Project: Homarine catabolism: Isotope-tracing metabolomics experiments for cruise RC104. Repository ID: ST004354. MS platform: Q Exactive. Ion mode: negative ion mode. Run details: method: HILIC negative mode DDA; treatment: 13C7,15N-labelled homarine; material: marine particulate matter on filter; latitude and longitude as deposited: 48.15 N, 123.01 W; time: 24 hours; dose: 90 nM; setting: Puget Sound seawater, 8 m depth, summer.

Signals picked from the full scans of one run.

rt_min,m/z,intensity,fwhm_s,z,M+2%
12.01,90.008,3.2e4,8,-,-
12.01,133.040,3.0e4,14,-,-
12.01,172.062,2.6e4,14,-,-
12.01,146.035,2.4e4,14,-,-
12.01,202.073,2.1e4,25,-,-
12.01,135.030,1.7e4,12,-,-
12.01,117.019,1.7e4,17,-,-
12.01,89.013,1.6e4,24,-,-
12.01,120.019,1.5e4,47,-,-
12.01,210.078,1.5e4,12,-,-
12.01,119.060,1.4e4,17,-,-
12.01,161.082,1.4e4,24,-,-
12.01,296.883,1.4e4,32,-,-
12.01,166.061,1.4e4,46,-,-
12.01,183.067,1.3e4,22,-,-
12.03,140.965,7.5e4,40,-,-
12.03,211.279,3.1e4,6,-,-
12.03,346.056,3.0e4,24,-,-
12.03,246.930,2.1e4,27,-,-
12.03,61.017,1.7e4,13,-,-
12.03,187.003,1.5e4,19,-,-
12.03,135.955,1.4e4,30,-,-
12.05,76.969,1.1e5,33,-,-
12.05,143.915,2.2e4,70,-,-
12.07,94.963,4.0e4,26,-,-
12.09,256.890,6.4e4,37,-,-
12.09,262.907,3.7e4,37,-,-
12.09,322.862,2.2e4,42,-,-
12.09,172.976,1.7e4,29,-,-
12.09,294.877,1.5e4,6,-,-
12.11,145.050,4.4e4,9,-,-
12.11,188.056,3.9e4,18,-,-
12.11,280.905,3.2e4,29,-,-
12.11,116.899,1.6e4,20,-,-
12.13,164.939,5.5e4,17,-,-
12.13,98.035,1.6e4,14,-,-
12.13,138.030,1.5e4,63,-,-
12.16,130.040,6.5e4,8,-,-
12.16,107.043,5.6e4,11,-,-
12.16,118.040,5.4e4,9,-,-
12.16,157.051,5.2e4,8,-,-
12.16,125.034,2.9e4,9,-,-
12.16,108.055,2.1e4,32,-,-
12.16,198.078,2.0e4,13,-,-
12.16,190.073,1.7e4,7,-,-
12.16,61.003,1.5e4,57,-,-
12.16,137.046,1.4e4,5,-,-
12.18,212.055,9.2e4,10,-,-
12.18,148.051,6.1e4,8,-,-
12.18,96.976,5.9e4,10,-,-
12.18,107.024,5.0e4,8,-,-
12.18,171.067,4.3e4,11,-,-
12.18,159.067,4.3e4,7,-,-
12.18,222.930,2.7e4,25,-,-
12.18,146.035,2.0e4,5,-,-
12.18,166.061,1.8e4,12,-,-
12.18,173.083,1.4e4,12,-,-
12.20,99.019,4.0e4,67,-,-
12.20,172.062,3.1e4,8,-,-
12.20,65.997,2.6e4,12,-,-
12.20,110.043,2.1e4,27,-,-
12.20,201.077,1.6e4,7,-,-
12.20,112.039,1.6e4,36,-,-
12.25,61.017,2.3e4,13,-,-
12.25,307.968,1.8e4,45,-,-
12.27,241.996,4.5e4,32,-,-
12.27,236.030,3.2e4,18,-,-
12.27,504.165,2.5e4,35,-,-
12.27,566.157,2.3e4,18,-,-
12.27,134.047,2.1e4,6,-,-
12.27,112.998,1.5e4,9,-,-
12.29,104.034,9.9e4,18,-,-
12.29,208.020,4.5e4,7,-,-
12.29,270.006,2.6e4,13,-,-
12.31,186.025,6.8e4,26,-,-
12.31,212.874,5.2e4,16,-,-
12.31,211.280,4.6e4,16,-,-
12.31,212.131,4.0e4,28,-,-
12.31,178.036,1.9e4,11,-,-
12.31,259.994,1.7e4,26,-,-
12.31,97.972,1.4e4,59,-,-
12.33,215.045,6.3e4,9,1,-
12.33,650.215,3.1e4,18,-,-
12.33,169.024,2.5e4,15,-,-
12.33,321.095,2.3e4,15,-,-
12.33,206.162,1.8e4,83,-,-
12.33,337.050,1.6e4,21,-,-
12.33,61.003,1.4e4,30,-,-
12.35,133.051,9.1e4,26,-,-
12.35,96.976,6.5e4,9,-,-
12.35,331.046,5.8e4,19,1,-
12.35,74.023,5.5e4,21,-,-
12.35,488.162,5.4e4,20,-,-
12.35,353.028,5.2e4,14,-,-
12.35,272.054,4.4e4,15,-,-
12.35,357.104,3.8e4,16,-,-
12.35,315.068,3.7e4,13,-,-
12.35,383.084,3.4e4,11,-,-
12.35,316.078,2.1e4,15,-,-
12.35,320.011,1.4e4,7,-,-
12.37,315.081,1.1e5,15,1,-
12.37,106.068,8.2e4,19,-,-
12.37,107.065,7.6e4,18,-,-
12.37,129.031,6.4e4,10,1,-
12.37,134.048,6.3e4,10,-,-
12.37,88.039,5.9e4,7,-,-
12.37,105.065,5.1e4,18,-,-
12.37,80.010,3.8e4,73,-,-
12.37,184.001,3.2e4,17,-,-
12.37,407.096,2.6e4,10,-,-
12.37,164.071,2.3e4,19,-,-
12.37,145.590,1.9e4,6,-,-
12.37,132.041,1.5e4,17,-,-
12.37,146.502,1.4e4,6,-,-
12.39,231.023,5.2e4,20,-,-
12.39,61.036,4.2e4,18,-,-
12.39,181.013,4.0e4,27,-,-
12.39,106.062,2.8e4,18,-,-
12.39,105.988,2.4e4,18,-,-
12.39,337.063,2.3e4,19,-,-
12.39,336.063,2.1e4,20,-,-
12.39,61.984,1.5e4,16,-,-
12.39,212.362,1.5e4,17,-,-
12.41,320.098,2.1e4,11,-,-
12.41,154.086,1.4e4,18,-,-
12.43,103.052,7.3e4,14,-,-
12.43,212.017,4.0e4,41,-,-
12.43,174.041,2.6e4,26,-,-
12.43,133.045,1.9e4,14,-,-
12.43,61.025,1.9e4,22,-,-
12.43,146.012,1.5e4,15,-,-
12.45,131.035,6.9e4,8,-,-
12.45,123.019,2.0e4,5,-,-
12.45,116.071,1.4e4,30,-,-
12.48,519.156,5.2e4,21,1,-
12.48,149.046,3.7e4,9,-,-
12.48,171.138,2.3e4,16,-,-
12.48,140.046,1.8e4,10,-,-
12.48,239.140,1.7e4,33,-,-
12.48,165.077,1.5e4,12,-,-
12.50,129.031,6.2e4,9,-,-
12.50,215.082,2.2e4,35,-,-
12.50,132.048,2.0e4,14,-,-
12.52,207.020,2.0e4,23,-,-
12.54,103.052,5.7e4,5,-,-
12.54,217.083,4.2e4,18,-,-
12.54,159.029,4.0e4,23,-,-
12.54,61.017,3.2e4,19,-,-
12.54,131.081,2.7e4,12,-,-
12.54,275.971,2.3e4,36,-,-
12.54,174.088,2.1e4,18,-,-
12.54,208.017,2.1e4,23,-,-
12.54,127.050,1.7e4,12,-,-
12.56,61.115,8.8e4,16,-,-
12.56,141.000,7.4e4,49,-,-
12.56,211.279,4.2e4,8,-,-
12.56,212.018,3.7e4,69,-,-
12.58,131.034,4.5e4,24,-,-
12.58,486.090,2.6e4,12,-,-
12.58,95.961,2.0e4,22,-,-
12.58,139.050,1.9e4,35,-,-
12.58,405.108,1.5e4,23,-,-
12.60,160.061,6.3e4,18,-,-
12.60,339.037,2.8e4,19,-,-
12.63,65.013,5.9e4,11,-,-
12.63,107.024,5.6e4,8,-,-
12.63,110.035,4.7e4,16,-,-
12.63,147.067,4.2e4,7,-,-
12.63,96.055,3.4e4,23,-,-
12.63,101.034,2.6e4,35,-,-
12.63,226.018,2.4e4,31,-,-
12.63,216.135,2.3e4,26,-,-
12.63,140.045,1.8e4,14,-,-
12.63,160.948,1.5e4,10,-,-
12.65,244.059,1.0e5,26,-,-
12.65,92.024,8.5e4,21,-,-
12.65,193.071,8.4e4,13,-,-
12.65,108.019,3.3e4,9,-,-
12.65,137.035,2.6e4,11,-,-
12.65,94.913,1.7e4,22,-,-
12.67,157.015,7.9e4,120,-,-
12.67,681.210,3.6e4,20,-,-
12.67,355.002,2.2e4,17,-,-
12.67,117.019,1.5e4,18,-,-
12.70,161.045,8.0e4,33,-,-
12.70,96.976,5.1e4,50,-,-
12.70,243.048,1.6e4,19,-,-
12.72,76.969,8.2e4,120,-,-
12.72,182.058,7.8e4,26,-,-
12.72,205.071,3.2e4,16,-,-
12.72,61.014,2.1e4,63,-,-
12.74,665.215,1.1e5,30,-,-
12.74,404.104,8.7e4,28,-,-
12.74,133.026,5.1e4,19,-,-
12.74,284.268,1.8e4,73,-,-
12.74,212.124,1.4e4,12,-,-
12.76,134.071,2.5e4,21,-,-
12.76,843.262,2.1e4,10,-,-
12.76,161.082,1.9e4,12,-,-
12.76,216.089,1.8e4,25,-,-
12.76,122.984,1.7e4,28,-,-
12.76,120.019,1.6e4,51,-,-
12.76,122.024,1.5e4,27,-,-
12.76,239.140,1.5e4,63,-,-
12.78,78.958,5.5e4,30,-,-
12.78,221.066,2.2e4,31,-,-
12.78,137.040,2.0e4,16,-,-
12.78,132.983,1.8e4,16,-,-
12.78,154.946,1.4e4,44,-,-
12.80,154.011,6.2e4,20,-,-
12.80,194.004,2.1e4,18,-,-
12.80,306.050,2.0e4,27,-,-
12.80,212.026,1.9e4,75,-,-
12.80,61.002,1.8e4,21,-,-
12.80,97.028,1.6e4,38,-,-
12.82,145.051,9.2e4,10,-,-
12.82,68.013,7.5e4,7,-,-
12.82,141.000,7.4e4,25,-,-
12.82,107.024,6.4e4,14,-,-
12.82,147.067,4.0e4,23,-,-
12.82,108.019,3.9e4,23,-,-
12.82,65.997,3.0e4,34,-,-
12.82,146.097,2.4e4,54,-,-
12.82,98.035,2.3e4,13,-,-
12.82,94.029,2.1e4,11,-,-
12.82,172.062,2.1e4,20,-,-
12.82,164.046,1.7e4,18,-,-
12.82,121.003,1.6e4,11,-,-
12.84,140.965,6.6e4,21,-,-
12.84,341.109,5.5e4,25,1,-
12.84,144.974,3.6e4,122,-,-
12.84,235.121,2.5e4,73,-,-
12.84,100.003,1.9e4,30,-,-
12.84,116.899,1.7e4,15,-,-
12.84,84.019,1.5e4,42,-,-
12.84,210.986,1.4e4,30,-,-
12.87,61.115,9.4e4,8,-,-
12.87,211.280,5.1e4,19,-,-
12.87,827.267,4.2e4,26,-,-
12.87,133.033,4.0e4,8,-,-
12.87,666.218,3.2e4,36,-,-
12.87,227.980,2.9e4,20,-,-
12.87,211.067,1.6e4,17,-,-
12.87,61.002,1.5e4,7,-,-
12.89,187.987,5.2e4,22,-,-
12.89,300.049,4.1e4,25,-,-
12.89,136.043,3.5e4,23,-,-
12.89,73.028,3.0e4,34,-,-
12.89,110.043,2.4e4,18,-,-
12.89,80.973,1.7e4,29,-,-
12.91,226.964,2.9e4,27,-,-
12.91,129.018,2.5e4,27,-,-
12.93,93.033,8.1e4,168,-,-
12.93,76.990,3.9e4,27,-,-
12.93,437.128,1.6e4,17,-,-
12.93,139.974,1.4e4,54,-,-
12.95,101.980,1.4e4,18,-,-
12.95,160.949,1.4e4,6,-,-
12.97,65.013,6.8e4,22,-,-
12.97,111.055,4.2e4,9,-,-
12.97,121.028,4.2e4,39,-,-
12.97,111.019,3.1e4,8,-,-
12.97,478.141,2.7e4,20,-,-
12.97,113.034,2.3e4,13,-,-
12.97,94.003,1.6e4,10,-,-
12.99,145.051,1.2e5,6,-,-
12.99,136.051,9.5e4,22,-,-
12.99,92.024,8.2e4,15,-,-
12.99,163.062,6.0e4,9,-,-
12.99,121.051,5.9e4,8,-,-
12.99,124.050,4.6e4,10,-,-
12.99,157.051,4.0e4,18,-,-
12.99,162.066,3.7e4,12,-,-
12.99,212.132,3.3e4,22,-,-
12.99,177.077,3.2e4,6,-,-
12.99,179.055,2.7e4,17,-,-
12.99,187.062,2.0e4,10,-,-
12.99,135.055,2.0e4,41,-,-
12.99,173.083,1.8e4,27,-,-
12.99,123.019,1.6e4,28,-,-
12.99,119.024,1.6e4,20,-,-
12.99,99.007,1.5e4,24,-,-
13.01,95.024,5.7e4,23,-,-
13.01,121.040,4.3e4,8,-,-
13.01,171.067,4.0e4,9,-,-
13.01,134.865,3.6e4,42,-,-
13.01,146.071,2.4e4,13,-,-
13.01,248.946,2.3e4,26,-,-
13.01,198.078,2.1e4,34,-,-
13.01,828.270,1.9e4,28,-,-
13.01,606.074,1.8e4,17,-,-
13.01,190.073,1.6e4,7,-,-
13.01,201.077,1.6e4,19,-,-
13.01,119.060,1.4e4,9,-,-
13.03,222.914,8.5e4,24,-,-
13.03,211.280,4.4e4,8,-,-
13.03,192.988,3.9e4,33,-,-
13.03,150.030,2.7e4,8,-,-
13.03,138.019,1.5e4,18,-,-
13.08,399.046,2.6e4,17,-,-
13.08,223.954,1.8e4,20,-,-
13.08,148.023,1.5e4,16,-,-
13.10,101.023,8.5e4,22,-,-
13.10,275.125,5.0e4,17,-,-
13.10,102.055,4.9e4,102,-,-
13.10,136.862,2.1e4,19,-,-
13.10,232.968,1.4e4,24,-,-
13.12,150.030,3.8e4,15,-,-
13.12,177.040,3.8e4,23,-,-
13.12,323.029,3.2e4,26,-,-
13.12,258.038,2.5e4,18,-,-
13.15,189.978,1.9e4,21,-,-
13.15,205.035,1.7e4,16,-,-
13.17,233.077,1.4e4,10,-,-
13.19,122.035,5.8e4,12,-,-
13.19,171.067,5.2e4,6,-,-
13.19,94.992,4.1e4,40,-,-
13.19,133.040,2.3e4,11,-,-
13.22,66.008,2.8e4,20,-,-
13.22,212.025,1.7e4,87,-,-
13.22,187.062,1.6e4,13,-,-
13.24,421.075,4.0e4,15,-,-
13.24,172.976,1.5e4,32,-,-
13.26,230.078,1.4e4,16,-,-
13.28,61.001,7.9e4,8,-,-
13.28,90.008,2.6e4,16,-,-
13.28,123.019,1.6e4,8,-,-
13.28,172.062,1.6e4,15,-,-
13.30,160.948,1.9e4,9,-,-
13.30,168.993,1.5e4,16,-,-
13.30,204.912,1.4e4,17,-,-
13.32,273.157,2.7e4,20,-,-
13.32,136.862,2.2e4,24,-,-
13.34,146.965,1.1e5,113,-,-
13.34,61.115,8.7e4,9,-,-
13.34,141.000,7.7e4,16,-,-
13.34,301.163,2.9e4,21,-,-
13.34,61.017,2.5e4,68,-,-
13.37,94.963,5.0e4,123,-,-
13.37,229.012,3.1e4,26,-,-
13.37,61.998,2.4e4,49,-,-
13.37,346.056,1.7e4,29,-,-
13.37,199.170,1.5e4,32,-,-
13.37,285.878,1.4e4,9,-,-
13.39,61.001,1.1e5,6,-,-
13.39,131.034,4.4e4,18,-,-
13.39,202.119,1.5e4,18,-,-
13.41,121.028,5.0e4,20,-,-
13.41,230.125,1.8e4,15,-,-
13.44,140.011,9.4e4,32,-,-
13.44,333.059,5.9e4,16,1,-
13.44,109.076,2.0e4,22,-,-
13.44,61.003,1.6e4,56,-,-
13.44,249.884,1.6e4,17,-,-
13.46,259.141,4.7e4,19,-,-
13.46,135.019,2.8e4,6,-,-
13.46,282.870,1.6e4,22,-,-
13.46,141.965,1.5e4,28,-,-
13.46,61.003,1.4e4,36,-,-
13.48,105.045,9.2e4,11,-,-
13.48,145.051,8.7e4,9,-,-
13.48,130.040,7.1e4,11,-,-
13.48,121.051,6.2e4,9,-,-
13.48,118.040,5.6e4,5,-,-
13.48,148.112,4.6e4,201,-,-
13.48,146.024,2.8e4,163,-,-
13.48,173.046,2.1e4,9,-,-
13.48,161.046,1.9e4,15,-,-
13.48,119.024,1.8e4,47,-,-
13.48,211.786,1.7e4,60,-,-
13.48,166.061,1.6e4,34,-,-
13.48,82.005,1.6e4,19,-,-
13.48,190.073,1.4e4,24,-,-
13.48,156.056,1.4e4,38,-,-
13.50,121.028,6.8e4,6,-,-
13.50,106.942,5.8e4,9,-,-
13.50,103.919,3.2e4,5,-,-
13.50,322.044,2.4e4,23,-,-
13.50,61.036,1.9e4,38,-,-
13.50,108.936,1.6e4,33,-,-
13.52,211.280,4.6e4,12,-,-
13.52,124.016,2.0e4,27,-,-
13.52,92.966,1.7e4,37,-,-
13.54,115.002,1.0e5,26,-,-
13.54,119.016,2.3e4,7,-,-
13.54,235.961,1.6e4,15,-,-
13.54,212.026,1.5e4,24,-,-
13.54,107.037,1.4e4,13,-,-
13.57,61.115,8.4e4,8,-,-
13.57,212.874,5.1e4,10,-,-
13.57,61.036,3.5e4,26,-,-
13.57,75.993,3.1e4,106,-,-
13.57,134.960,2.0e4,14,-,-
13.57,163.024,1.5e4,25,-,-
13.59,136.023,4.5e4,26,-,-
13.59,212.132,3.5e4,7,-,-
13.59,150.937,1.8e4,72,-,-
13.61,174.940,1.8e4,32,-,-
13.63,89.023,3.4e4,32,-,-
13.63,503.162,2.6e4,24,-,-
